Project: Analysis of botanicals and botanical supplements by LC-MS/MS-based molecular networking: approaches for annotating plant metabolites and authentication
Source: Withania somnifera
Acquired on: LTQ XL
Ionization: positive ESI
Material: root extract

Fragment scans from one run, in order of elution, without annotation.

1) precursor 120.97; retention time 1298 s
++ 5-20%: 78.79. +++ 20-50%: 105.01, 120.97. ++++ 50-100%: 92.96.

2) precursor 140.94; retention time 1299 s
+ 0-5%: 84.75. ++ 5-20%: 80.88, 82.75, 94.87, 96.99, 112.96. +++ 20-50%: 98.79. ++++ 50-100%: 122.90.

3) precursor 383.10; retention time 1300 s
++ 5-20%: 121.01, 164.03, 167.15, 169.07, 176.83, 208.99, 215.07, 249.26, 279.06, 281.20, 283.17, 303.52, 305.25, 312.16, 321.12, 324.54, 325.20, 327.17, 336.69, 337.38, 340.52, 341.26, 351.29. +++ 20-50%: 122.91, 136.94, 178.97, 225.09, 234.99, 251.16, 253.16, 294.96, 309.20, 323.07, 347.19. ++++ 50-100%: 364.33, 365.22.

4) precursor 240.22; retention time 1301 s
+ 0-5%: 98.98, 149.08, 163.03, 178.27, 181.08, 197.05, 197.88, 212.12, 224.01, 226.01. ++ 5-20%: 82.89, 84.93, 96.88, 153.02, 165.14, 183.93, 194.09, 198.92, 204.13. +++ 20-50%: 80.87, 122.97, 222.06. ++++ 50-100%: 94.92, 108.85, 182.97, 240.27.

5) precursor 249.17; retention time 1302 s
+ 0-5%: 95.04, 112.96, 120.96, 131.10, 132.89, 135.06, 140.95, 163.01, 164.95, 204.02, 219.12. ++ 5-20%: 108.92, 122.87, 136.96, 138.94, 146.94, 148.85, 150.99, 153.02, 154.96, 161.13, 172.94, 174.99, 176.74, 179.14, 185.08, 187.05, 193.03, 207.05, 207.93, 213.13, 221.04. +++ 20-50%: 189.01, 190.99, 203.08. ++++ 50-100%: 231.14.

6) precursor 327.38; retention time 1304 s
++ 5-20%: 98.88, 122.75, 132.97, 165.08, 167.08, 171.13, 177.10, 180.67, 198.99, 209.02, 211.10, 212.75, 215.05, 226.32, 237.14, 254.97, 257.24, 261.33, 265.51, 269.12, 283.17, 286.33, 297.30. +++ 20-50%: 137.00, 197.05, 217.26, 251.14, 266.26, 267.10, 271.00, 281.27, 282.29, 291.22, 327.04. ++++ 50-100%: 253.17, 309.19.

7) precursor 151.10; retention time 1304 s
+ 0-5%: 56.92, 70.86, 92.91, 106.94, 150.99. ++ 5-20%: 80.87, 122.95, 132.91. ++++ 50-100%: 94.87, 108.90.

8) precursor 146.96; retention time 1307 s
++ 5-20%: 105.08, 118.92, 146.87. ++++ 50-100%: 105.75.

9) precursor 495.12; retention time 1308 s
++ 5-20%: 221.08, 251.09, 277.15, 279.39, 291.34, 293.34, 295.07, 299.15, 321.12, 335.28, 336.55, 339.16, 351.40, 365.13, 375.27, 377.18, 381.39, 393.12, 405.31, 407.44, 415.52, 423.31, 437.79, 439.25, 449.19, 451.24, 458.54, 459.34, 465.63, 476.40. +++ 20-50%: 323.05, 358.38, 421.25, 437.18. ++++ 50-100%: 435.17, 477.48.

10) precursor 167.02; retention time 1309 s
+ 0-5%: 167.07. ++ 5-20%: 92.88, 108.92, 110.93, 125.07, 125.90. +++ 20-50%: 94.84, 107.02, 120.96, 122.95, 138.98. ++++ 50-100%: 148.95.

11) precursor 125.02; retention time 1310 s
++ 5-20%: 68.92, 80.92, 82.96, 124.97. +++ 20-50%: 96.87. ++++ 50-100%: 106.86.

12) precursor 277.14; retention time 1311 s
+ 0-5%: 104.99, 120.96, 122.96, 149.10, 150.89, 166.85, 174.95, 189.05, 206.97, 233.11, 248.18. ++ 5-20%: 135.03, 163.03, 177.10, 219.05, 221.09, 231.00, 236.06, 241.19, 249.09. +++ 20-50%: 259.06. ++++ 50-100%: 235.12.

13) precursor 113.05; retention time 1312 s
++ 5-20%: 56.94, 70.87, 82.84, 97.77, 100.89, 112.71. +++ 20-50%: 66.79. ++++ 50-100%: 84.85, 91.99, 92.91, 94.88.

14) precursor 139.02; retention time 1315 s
+ 0-5%: 68.89. ++ 5-20%: 80.90, 92.79, 94.89, 97.83, 110.92, 138.89. +++ 20-50%: 96.86. ++++ 50-100%: 120.98.

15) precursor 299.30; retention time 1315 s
+ 0-5%: 122.79, 174.83, 183.14, 198.87, 221.11, 237.25, 240.26, 242.96, 256.09, 270.61, 299.02. ++ 5-20%: 99.88, 109.04, 116.95, 151.07, 211.04, 225.10, 229.16, 239.06, 241.13, 253.23, 255.10, 257.02, 258.03, 263.11. +++ 20-50%: 238.19, 254.26, 282.24. ++++ 50-100%: 98.95, 268.29, 271.28, 281.14.

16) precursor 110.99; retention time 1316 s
++ 5-20%: 82.85, 92.94, 99.28, 110.94. +++ 20-50%: 68.92. ++++ 50-100%: 90.32.

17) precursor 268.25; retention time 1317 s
+ 0-5%: 82.95, 135.94, 161.07, 162.18, 180.10, 196.04, 206.05, 225.25, 233.22, 234.38, 252.07. ++ 5-20%: 80.82, 96.95, 108.93, 122.81, 137.17, 150.98, 183.05, 198.22, 201.73, 203.94, 208.27, 209.04, 211.22, 213.36, 222.09, 223.93, 226.22, 232.16, 240.11, 253.12, 268.17. +++ 20-50%: 94.93, 210.16, 226.95. ++++ 50-100%: 250.20.

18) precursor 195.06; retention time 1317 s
+ 0-5%: 123.01, 153.91. ++ 5-20%: 120.81, 134.95, 136.87, 138.85, 148.90, 152.96, 159.04. +++ 20-50%: 177.04. ++++ 50-100%: 166.98.

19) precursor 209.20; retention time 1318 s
+ 0-5%: 92.83, 94.95, 107.02, 137.02, 141.01, 145.07, 188.14, 193.05, 194.04. ++ 5-20%: 108.94, 110.97, 112.90, 121.07, 122.93, 125.01, 132.98, 139.01, 149.05, 150.97, 161.15, 164.92, 172.85, 181.01, 209.09. +++ 20-50%: 134.92, 153.01, 163.06, 166.95, 167.88. ++++ 50-100%: 191.07.

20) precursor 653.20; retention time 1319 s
++ 5-20%: 251.02, 255.22, 261.10, 333.48, 375.42, 423.25, 425.61, 449.27, 451.32, 466.31, 467.22, 481.33, 483.33, 528.92, 564.28, 565.18, 577.41, 592.40. +++ 20-50%: 279.09, 309.20, 351.41, 421.40, 452.38, 523.37, 533.51, 550.93, 554.46, 594.66, 595.45, 608.50, 609.46, 634.45, 636.42, 644.14. ++++ 50-100%: 593.37, 635.37.

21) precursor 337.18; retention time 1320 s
+ 0-5%: 134.88, 136.93, 151.14, 180.96, 204.88, 207.09, 211.02, 233.18, 235.16, 237.04, 255.02, 273.13, 278.46, 293.30, 315.48. ++ 5-20%: 122.91, 148.97, 178.97, 193.06, 219.07, 223.01, 231.05, 238.76, 245.26, 249.14, 265.13, 275.17, 276.06, 291.08, 295.23, 296.12, 337.18. +++ 20-50%: 277.25, 279.17, 301.12. ++++ 50-100%: 319.23.

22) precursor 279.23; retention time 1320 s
++ 5-20%: 108.94, 120.87, 122.93, 134.83, 137.06, 138.97, 149.11, 151.05, 158.84, 161.12, 163.04, 164.47, 167.06, 173.24, 177.04, 178.85, 182.90, 186.99, 191.02, 201.01, 203.08, 205.06, 209.15, 215.15, 216.97, 218.98, 223.19, 235.03, 251.17, 255.85. +++ 20-50%: 232.98, 237.25, 238.04, 243.11. ++++ 50-100%: 221.04, 261.19.

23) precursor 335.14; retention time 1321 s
+ 0-5%: 159.01, 162.77, 189.19, 190.87, 205.05, 217.15, 229.16, 234.96, 252.97, 257.08, 261.15, 281.07, 293.05, 319.38, 335.13. ++ 5-20%: 122.92, 178.99, 220.99, 247.19, 259.18, 273.43, 274.41, 275.20, 289.19, 291.03, 294.12, 299.20, 307.27. +++ 20-50%: 276.97. ++++ 50-100%: 317.20.

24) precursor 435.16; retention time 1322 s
+ 0-5%: 153.22, 170.92, 281.22, 309.22, 335.35, 347.23, 373.25, 391.06. ++ 5-20%: 265.08, 289.30, 375.29, 377.28, 389.41, 399.28. ++++ 50-100%: 417.26.

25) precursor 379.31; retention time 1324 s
+ 0-5%: 197.06, 207.10, 209.06, 231.13, 238.96, 256.98, 273.02, 305.23, 320.04, 338.07. ++ 5-20%: 235.09, 249.15, 263.05, 277.09, 291.16, 301.35, 317.37, 318.31, 319.18, 333.17, 335.13, 343.34, 379.26. +++ 20-50%: 321.17. ++++ 50-100%: 361.16.

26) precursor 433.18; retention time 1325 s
+ 0-5%: 162.99, 168.85, 205.09, 215.11, 223.13, 261.89, 267.10, 329.23, 343.23, 347.40. ++ 5-20%: 189.23, 249.19, 258.92, 263.22, 277.14, 287.14, 291.15, 293.31, 319.07, 331.25, 333.40, 359.23, 369.23, 371.25, 372.58, 373.50, 387.20, 389.46, 392.17, 396.97, 397.70, 416.07. +++ 20-50%: 179.01, 345.34, 375.23. ++++ 50-100%: 415.16.

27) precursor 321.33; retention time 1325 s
+ 0-5%: 110.80, 150.88, 175.11, 179.09, 207.18, 227.20, 231.21, 243.11, 259.26, 293.10. ++ 5-20%: 122.97, 148.98, 177.14, 190.99, 205.25, 208.80, 214.92, 217.17, 219.01, 220.93, 223.03, 225.00, 233.17, 245.10, 247.02, 256.76, 257.45, 261.12, 267.31, 275.16, 277.23, 278.91, 279.94. +++ 20-50%: 263.03, 285.22. ++++ 50-100%: 303.10.

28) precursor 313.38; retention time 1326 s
+ 0-5%: 137.01, 145.04, 152.07, 270.27. ++ 5-20%: 99.05, 131.01, 165.08, 177.15, 180.94, 183.01, 185.07, 189.28, 194.99, 196.90, 203.07, 211.12, 212.91, 237.07, 239.11, 240.23, 248.88, 257.13, 267.22, 271.15, 271.94, 277.15, 282.24, 296.27, 313.30. +++ 20-50%: 113.97, 252.08, 253.18, 255.12. ++++ 50-100%: 112.87, 268.27, 295.03.

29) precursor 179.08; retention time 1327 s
+ 0-5%: 80.87, 134.89. ++ 5-20%: 94.91, 107.01, 108.84, 118.98, 122.94, 132.99. +++ 20-50%: 120.85, 137.85, 150.97. ++++ 50-100%: 136.93, 161.06.

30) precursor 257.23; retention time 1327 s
+ 0-5%: 197.04, 228.12. ++ 5-20%: 214.12, 215.02, 239.07, 243.11, 257.10. ++++ 50-100%: 226.95, 242.11.

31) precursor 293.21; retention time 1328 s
+ 0-5%: 180.93, 186.91, 222.97, 234.37, 237.03, 239.18, 265.33. ++ 5-20%: 106.92, 109.04, 122.93, 130.82, 135.00, 145.06, 148.99, 151.01, 152.99, 162.96, 175.03, 176.94, 179.09, 191.14, 192.91, 194.90, 205.05, 207.00, 216.98, 219.12, 231.06, 247.09, 251.13. +++ 20-50%: 165.07, 233.12, 235.05, 257.28. ++++ 50-100%: 275.21, 293.18.

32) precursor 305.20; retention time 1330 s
+ 0-5%: 108.98, 123.03, 144.86, 175.19, 187.13, 205.08, 212.25, 229.22, 242.04, 243.11, 249.32, 255.63, 261.21, 273.11, 277.19. ++ 5-20%: 172.89, 191.07, 247.08, 255.03, 258.15, 263.18, 270.21, 271.08, 305.13. +++ 20-50%: 217.14, 245.11, 259.15, 269.12. ++++ 50-100%: 241.08, 287.18.

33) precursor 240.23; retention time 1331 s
+ 0-5%: 78.85, 111.08, 137.04, 166.14, 177.94, 196.10, 222.97, 225.13. ++ 5-20%: 70.91, 82.87, 84.93, 96.85, 165.16, 190.06, 197.17, 204.24, 212.11, 218.98. +++ 20-50%: 80.87, 123.00, 199.00, 222.00. ++++ 50-100%: 94.98, 108.91, 182.95, 240.25.

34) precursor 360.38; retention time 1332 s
++ 5-20%: 118.92, 242.22. +++ 20-50%: 240.22. ++++ 50-100%: 268.29.

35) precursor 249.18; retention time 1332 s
+ 0-5%: 94.95, 100.87, 160.90, 179.04, 193.09. ++ 5-20%: 105.05, 106.89, 109.08, 110.89, 113.09, 122.81, 133.04, 134.88, 136.96, 146.96, 149.02, 152.99, 159.29, 163.10, 165.09, 170.88, 172.95, 175.04, 184.91, 187.03, 205.14, 208.01, 219.91, 249.24. +++ 20-50%: 189.07, 190.95, 202.97, 207.10, 213.01, 221.13. ++++ 50-100%: 231.12.

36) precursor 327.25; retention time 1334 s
++ 5-20%: 98.96, 110.93, 122.86, 133.01, 136.97, 153.13, 163.08, 174.81, 197.09, 208.97, 211.07, 214.85, 217.24, 223.27, 227.21, 228.32, 229.25, 239.13, 249.05, 251.07, 252.55, 269.01, 281.34, 288.71, 291.26, 299.05, 306.10, 310.24. +++ 20-50%: 235.12, 266.11, 267.34, 282.18, 283.22, 285.96. ++++ 50-100%: 253.22, 309.18.

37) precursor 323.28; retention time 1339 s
+ 0-5%: 120.89, 177.06, 182.96, 224.87, 253.67. ++ 5-20%: 108.95, 123.04, 136.94, 169.07, 179.04, 180.86, 190.74, 192.94, 195.08, 207.00, 208.97, 210.87, 215.11, 221.07, 223.10, 237.11, 245.16, 249.08, 251.01, 261.17, 262.03, 279.18, 280.92, 282.00, 295.27. +++ 20-50%: 234.96, 263.17, 264.89, 277.13, 287.12. ++++ 50-100%: 305.16.

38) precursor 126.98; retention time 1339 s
+ 0-5%: 70.81, 94.85, 126.80. ++ 5-20%: 56.90, 80.87, 82.78, 84.83. +++ 20-50%: 98.88. ++++ 50-100%: 108.85.

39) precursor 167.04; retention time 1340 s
+ 0-5%: 167.02. ++ 5-20%: 96.94, 106.96, 108.97, 110.83, 125.88. +++ 20-50%: 120.99, 124.91, 139.04. ++++ 50-100%: 94.83, 122.94, 148.96.

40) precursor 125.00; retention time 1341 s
+ 0-5%: 78.84, 95.02. ++ 5-20%: 68.81, 80.83, 82.92, 125.10. ++++ 50-100%: 96.83, 106.89.
